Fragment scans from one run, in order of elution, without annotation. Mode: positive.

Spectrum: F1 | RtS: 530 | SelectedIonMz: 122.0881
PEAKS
107.0747 100.0
94.0413 99.6
106.0618 78.9
95.0405 49.2
79.0557 44.2
67.0298 24.8
91.0572 23.8
68.0374 21.2
78.0187 20.4
81.0677 19.8
53.0364 17.4
52.0164 14.3
55.0531 12.4
105.0643 7.5
107.1440 6.1
65.0329 4.6
77.0356 4.2

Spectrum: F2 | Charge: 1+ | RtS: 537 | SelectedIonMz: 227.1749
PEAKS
227.1760 100.0
100.1114 34.3
209.1634 11.5
83.0825 3.4
210.1139 0.7

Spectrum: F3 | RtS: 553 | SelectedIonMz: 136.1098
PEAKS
136.1105 100.0
67.0517 5.0
119.0298 0.8

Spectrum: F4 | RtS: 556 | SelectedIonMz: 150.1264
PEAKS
150.1273 100.0
88.0734 21.9

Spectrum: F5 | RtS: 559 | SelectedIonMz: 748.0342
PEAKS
693.9825 100.0
675.9807 50.6
258.9545 38.3
299.9165 33.3
551.3364 20.3
92.0259 18.1
431.9245 16.0
543.9370 15.3
563.9680 11.7
451.9548 10.4
339.9341 9.8
561.9656 7.6
730.4240 4.6
702.4219 4.1

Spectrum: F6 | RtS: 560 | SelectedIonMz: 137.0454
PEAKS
137.0441 100.0
80.0509 19.1
54.9622 2.9

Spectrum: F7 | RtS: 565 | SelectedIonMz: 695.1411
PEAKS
695.1445 100.0
601.0983 42.4
506.0444 35.4
600.1111 6.1
507.0578 4.3
51.9812 2.5

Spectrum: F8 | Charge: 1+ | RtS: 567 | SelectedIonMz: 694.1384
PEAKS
600.0919 100.0
506.0542 66.7
694.1284 35.5
214.0303 16.7
167.0760 9.7
505.9360 3.8
507.0627 2.9
600.6785 2.8

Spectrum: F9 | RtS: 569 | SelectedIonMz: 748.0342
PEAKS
693.9865 100.0
185.0527 80.3
561.9424 55.5
675.9678 38.1
451.9341 14.1
236.9614 13.1
541.8750 12.7
541.9864 10.9
423.3637 9.9
542.0480 4.0
562.1328 3.5

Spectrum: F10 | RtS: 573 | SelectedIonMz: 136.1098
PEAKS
136.1107 100.0
77.0028 16.6
95.0898 13.1
79.0511 9.1

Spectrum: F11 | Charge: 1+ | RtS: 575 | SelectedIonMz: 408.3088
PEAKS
81.0168 100.0
150.0878 47.4
349.7713 33.9
188.9366 32.5
193.0656 14.7
250.1808 8.6
349.8528 3.7

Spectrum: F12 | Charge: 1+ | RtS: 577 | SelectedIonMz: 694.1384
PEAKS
694.1389 100.0
600.0964 75.6
506.0524 58.2
350.0488 4.0

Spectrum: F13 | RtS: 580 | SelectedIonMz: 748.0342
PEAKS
693.9850 100.0
748.0252 51.6
675.9744 51.3
562.9665 38.9
247.9801 17.5
561.9678 12.3
688.3972 11.1
655.9471 8.5
711.4014 8.5
445.2161 6.6
543.9493 5.3
431.9376 4.6

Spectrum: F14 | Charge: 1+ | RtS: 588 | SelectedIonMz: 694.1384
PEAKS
600.1006 100.0
506.0552 76.0
506.8434 43.1
137.0208 30.2
506.3804 5.5
600.2974 3.2

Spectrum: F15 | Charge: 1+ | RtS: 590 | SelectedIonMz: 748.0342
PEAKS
693.9957 100.0
563.9462 46.9
675.9594 38.7
561.9737 28.8
569.3399 23.5
655.9750 22.4
225.9234 21.4
748.0245 21.3
175.9828 20.8
287.9857 18.1
391.9979 9.0
449.9475 7.5
203.8063 3.2

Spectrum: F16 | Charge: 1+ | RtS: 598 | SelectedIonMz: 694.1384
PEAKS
600.0941 100.0
506.0571 85.0
694.1368 47.7
271.9942 40.2
213.0529 25.3
99.0391 17.1
320.9730 13.8
430.0057 11.5
412.0073 9.8
257.2221 8.2
257.2603 4.2

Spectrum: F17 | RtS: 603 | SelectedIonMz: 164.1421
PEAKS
164.1389 100.0
88.0753 45.1
135.1025 27.2
148.3444 5.2
148.3633 3.8

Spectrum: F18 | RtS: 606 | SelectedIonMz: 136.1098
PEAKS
136.1128 100.0
67.0519 10.1
79.0513 1.6

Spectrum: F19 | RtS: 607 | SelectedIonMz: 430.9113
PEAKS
64.9761 100.0
158.9642 47.5
278.8899 10.0

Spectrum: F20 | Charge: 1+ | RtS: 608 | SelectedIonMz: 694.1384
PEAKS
506.0563 100.0
600.0974 80.5
694.1299 49.0
59.0488 13.4
412.0084 9.3
507.0465 7.5
368.0399 6.5
430.0040 4.7
369.0606 4.0

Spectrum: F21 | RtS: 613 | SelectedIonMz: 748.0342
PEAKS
693.9973 100.0
748.0245 81.6
235.9737 51.2
675.9816 35.9
469.9528 30.5
729.4124 7.2
561.9567 5.7
245.9336 5.7
589.2875 3.1

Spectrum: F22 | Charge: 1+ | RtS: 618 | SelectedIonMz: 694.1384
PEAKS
600.0885 100.0
506.0459 61.9
694.1385 60.4
430.0224 11.7

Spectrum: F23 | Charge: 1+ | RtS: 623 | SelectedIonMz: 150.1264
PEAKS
150.1260 100.0
134.0983 29.1
114.0910 13.0
105.2091 2.1

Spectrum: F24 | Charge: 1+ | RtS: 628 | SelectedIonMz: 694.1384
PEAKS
694.1337 100.0
600.1049 66.4
430.0263 16.7
506.0512 9.5
637.3497 8.3
211.9189 8.0
601.0769 2.8
211.9670 2.3

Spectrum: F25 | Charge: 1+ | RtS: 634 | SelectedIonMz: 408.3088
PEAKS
81.0149 100.0
151.1003 74.7
251.2260 34.3
266.1669 31.9
95.0342 30.3
136.0670 24.3

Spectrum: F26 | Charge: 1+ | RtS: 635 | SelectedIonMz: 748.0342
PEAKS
693.9931 100.0
675.9724 48.3
359.9448 38.7
469.9683 15.3
212.9067 12.5
729.4214 11.8
561.9451 8.4
676.1233 2.3
350.9621 2.2

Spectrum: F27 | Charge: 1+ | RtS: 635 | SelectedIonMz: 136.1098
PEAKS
136.1130 100.0
121.0889 21.3
120.0753 13.2
108.0794 9.5
119.0308 6.4

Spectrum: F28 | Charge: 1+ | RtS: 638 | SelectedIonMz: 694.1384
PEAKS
506.0639 100.0
600.0944 73.6
694.1394 46.0
369.2067 5.9

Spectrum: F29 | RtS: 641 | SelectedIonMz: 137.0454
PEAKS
137.0431 100.0
68.0589 12.0
120.0768 2.2

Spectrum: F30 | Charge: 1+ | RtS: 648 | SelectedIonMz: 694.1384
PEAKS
694.1440 100.0
600.0977 28.6
506.0651 18.2

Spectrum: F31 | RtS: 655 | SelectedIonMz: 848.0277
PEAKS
88.0470 100.0
715.9980 27.1
543.9274 15.5
675.9791 14.5
735.9988 13.7
339.9226 6.3
545.9481 5.1
678.2141 5.0
767.5175 4.6
149.0692 4.5
563.9445 3.5
161.9908 3.5
767.5993 3.1

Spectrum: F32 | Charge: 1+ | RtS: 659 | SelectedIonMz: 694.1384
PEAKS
600.1008 100.0
694.1483 75.9
506.0588 23.9
601.1041 12.4
213.0551 10.8
411.9943 9.6
350.0633 9.2
76.0041 2.7

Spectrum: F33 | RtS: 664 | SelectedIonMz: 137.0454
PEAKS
67.0560 100.0
67.0846 70.5

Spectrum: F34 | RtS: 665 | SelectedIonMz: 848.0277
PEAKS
807.9786 100.0
197.0747 76.7
225.9305 54.8
668.4260 28.3
543.9406 9.4
809.0107 6.1

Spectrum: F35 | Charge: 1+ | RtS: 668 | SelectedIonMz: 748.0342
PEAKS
449.9594 100.0
693.9811 79.4
358.2332 43.1
387.9886 33.5
655.9639 33.1
748.0284 32.3
320.9117 30.7
675.9544 24.0
635.9514 18.9
713.4653 10.6
581.9510 8.3
353.9635 6.2
337.9428 4.2

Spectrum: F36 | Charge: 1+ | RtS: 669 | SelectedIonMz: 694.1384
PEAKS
600.0948 100.0
694.1293 95.5
506.0498 48.4
430.0245 26.5
411.9933 18.5
369.0627 16.9
195.0947 13.3
601.0878 5.2
412.1920 2.5

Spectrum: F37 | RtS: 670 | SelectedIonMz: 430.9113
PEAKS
158.9647 100.0
64.9773 24.0
159.0572 2.4

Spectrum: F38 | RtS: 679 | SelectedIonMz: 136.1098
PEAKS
136.1104 100.0
82.0397 12.1
86.9011 0.6

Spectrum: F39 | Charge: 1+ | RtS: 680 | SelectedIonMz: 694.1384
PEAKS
694.1375 100.0
600.0962 71.0
506.0598 35.4
173.1320 23.8
107.9635 22.0
336.9688 12.6
412.9869 5.1
549.9005 1.8

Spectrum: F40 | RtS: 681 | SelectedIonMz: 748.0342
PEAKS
748.0438 100.0
693.9812 66.7
561.9547 40.6
581.9554 26.9
298.9073 24.4
676.0034 21.2
227.9216 13.1
655.9754 5.0

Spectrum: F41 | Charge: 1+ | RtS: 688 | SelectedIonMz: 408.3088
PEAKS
89.0607 100.0
178.1209 72.5
109.0505 61.3
136.0693 31.8
266.1642 9.8
89.1173 9.6
266.2073 4.4

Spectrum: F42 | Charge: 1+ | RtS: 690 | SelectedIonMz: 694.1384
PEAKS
600.0895 100.0
506.0475 73.1
337.0912 10.4
507.2274 10.3
145.1016 8.7
601.0872 8.6
605.6245 4.9
507.0402 4.8

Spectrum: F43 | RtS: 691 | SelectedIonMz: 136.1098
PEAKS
136.1111 100.0
119.0372 16.1
93.0667 8.3
119.1155 0.8
121.0812 0.6

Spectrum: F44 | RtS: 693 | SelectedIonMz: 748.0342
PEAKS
693.9745 100.0
395.1896 69.8
62.0391 61.8
675.9846 34.9
581.9764 26.6
748.0288 17.6
501.2774 13.4
319.9212 9.9
247.9271 8.6
543.9396 7.0
459.9810 6.9
694.3890 3.9

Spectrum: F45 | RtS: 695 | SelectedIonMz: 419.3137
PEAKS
149.0212 100.0
71.0854 42.6

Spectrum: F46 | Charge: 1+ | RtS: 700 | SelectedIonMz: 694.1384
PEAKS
694.1472 100.0
600.0818 49.2
506.0561 33.4
507.0473 19.6
507.7904 14.6
430.0225 5.5

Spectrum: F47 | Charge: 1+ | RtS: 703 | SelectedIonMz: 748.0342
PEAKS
693.9813 100.0
748.0317 56.9
175.9887 20.2
675.9747 18.9
449.9589 12.9
581.9429 10.9
543.9564 2.1

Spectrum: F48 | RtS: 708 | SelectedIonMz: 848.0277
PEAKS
155.9763 100.0
583.9930 77.7
807.9708 53.0
433.9348 46.5
460.9991 28.8
655.9844 20.0

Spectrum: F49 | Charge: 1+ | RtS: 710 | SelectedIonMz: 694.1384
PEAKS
694.1369 100.0
600.1042 93.3
601.1009 59.9
506.0468 43.1
136.0151 31.6
214.0368 11.5
168.0479 9.8
411.9971 8.4

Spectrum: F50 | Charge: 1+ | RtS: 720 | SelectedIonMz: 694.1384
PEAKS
694.1338 100.0
600.0939 89.7
506.0540 68.2
376.2496 34.8
181.0775 5.1
412.0252 2.7
506.2047 2.2

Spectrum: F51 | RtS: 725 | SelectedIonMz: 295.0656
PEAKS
159.0258 100.0
152.9429 41.8
196.1089 13.7
64.9710 4.0

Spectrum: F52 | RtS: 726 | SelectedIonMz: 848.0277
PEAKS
277.9939 100.0
198.9569 85.2
675.9892 54.8
434.9259 53.4
222.0847 47.5
371.1587 35.6
218.9454 33.8
565.9578 32.3
357.9411 25.9
165.9402 21.3
563.9539 17.7
807.9710 16.3
320.2207 14.4
808.0215 11.5
357.9923 10.4
591.9366 10.1
222.1511 8.5
655.9708 6.6
199.0525 6.1
245.9250 5.7
320.2680 5.7
278.1078 4.9

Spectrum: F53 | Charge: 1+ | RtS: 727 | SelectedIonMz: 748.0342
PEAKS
693.9871 100.0
675.9643 28.8
500.0244 27.1
619.3611 15.5
716.4182 11.3
655.9620 8.5
616.0198 8.1
745.2337 6.5
217.9082 5.0
541.9675 4.9
523.9250 3.7

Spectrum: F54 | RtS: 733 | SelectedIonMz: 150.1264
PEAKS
150.1268 100.0
135.1000 12.2
121.0624 11.2
122.1001 9.1
123.0843 4.0

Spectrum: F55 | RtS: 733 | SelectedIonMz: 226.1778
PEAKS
131.0816 100.0
107.0805 97.1
81.0667 86.6
212.9717 16.6

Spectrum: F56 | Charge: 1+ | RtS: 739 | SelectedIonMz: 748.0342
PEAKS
693.9866 100.0
543.9597 24.7
675.9869 23.2
328.9668 4.9
225.9229 2.4
310.3200 2.4

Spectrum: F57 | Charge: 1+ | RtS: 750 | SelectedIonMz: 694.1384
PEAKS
694.1320 100.0
600.0974 43.3
506.0495 31.0
406.2379 8.1
167.0761 7.7
430.0174 5.9
532.6854 3.1
600.2412 1.5

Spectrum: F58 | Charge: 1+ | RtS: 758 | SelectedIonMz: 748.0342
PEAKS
675.9648 100.0
693.9790 96.1
748.0307 70.3
561.9592 69.0
592.0121 63.5
362.9162 43.6
165.9093 22.5
409.9453 20.5
460.9765 17.9
214.9598 16.1
391.9998 9.1
562.0593 5.0

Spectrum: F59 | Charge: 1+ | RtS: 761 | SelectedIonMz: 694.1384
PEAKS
600.0955 100.0
506.0454 71.5
524.0576 30.5
95.0808 18.6
601.0951 14.7
165.1548 13.8
413.3181 9.8
507.0495 7.4
293.0234 6.2
336.9478 4.3

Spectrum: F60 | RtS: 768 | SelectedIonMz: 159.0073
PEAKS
61.0388 100.0
64.9762 54.0

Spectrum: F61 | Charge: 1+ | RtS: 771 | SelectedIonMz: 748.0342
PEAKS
693.9850 100.0
748.0327 18.7
164.9531 18.5
655.9628 17.5
432.9108 9.6
561.9662 8.9
563.9555 5.9
183.0322 3.5
676.7070 2.5
581.9625 2.3

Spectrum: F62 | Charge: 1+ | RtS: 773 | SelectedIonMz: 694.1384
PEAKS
600.1015 100.0
694.1417 60.9
506.0551 29.9
430.0502 17.5
523.5408 2.2

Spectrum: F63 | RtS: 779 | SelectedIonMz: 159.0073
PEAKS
114.1138 100.0
64.9807 39.4

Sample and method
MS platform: 6530A Q-TOF LC/MS
Preparation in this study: Standards analysed by LC-MS/MS on an Agilent 6530A Q-TOF with collision energies of 10, 20 and 30 eV.
Study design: MS2 spectra of purified schizokinen and its analogues (schizokinen, schizokinen A, N-deoxy-schizokinen, N-deoxy-schizokinen A) were acquired at three collision energies for molecular networking. The runs are standards named by precursor m/z.
Run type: standard
Title: Schizokinen and its analogues - MS2 - molecular networking
MassIVE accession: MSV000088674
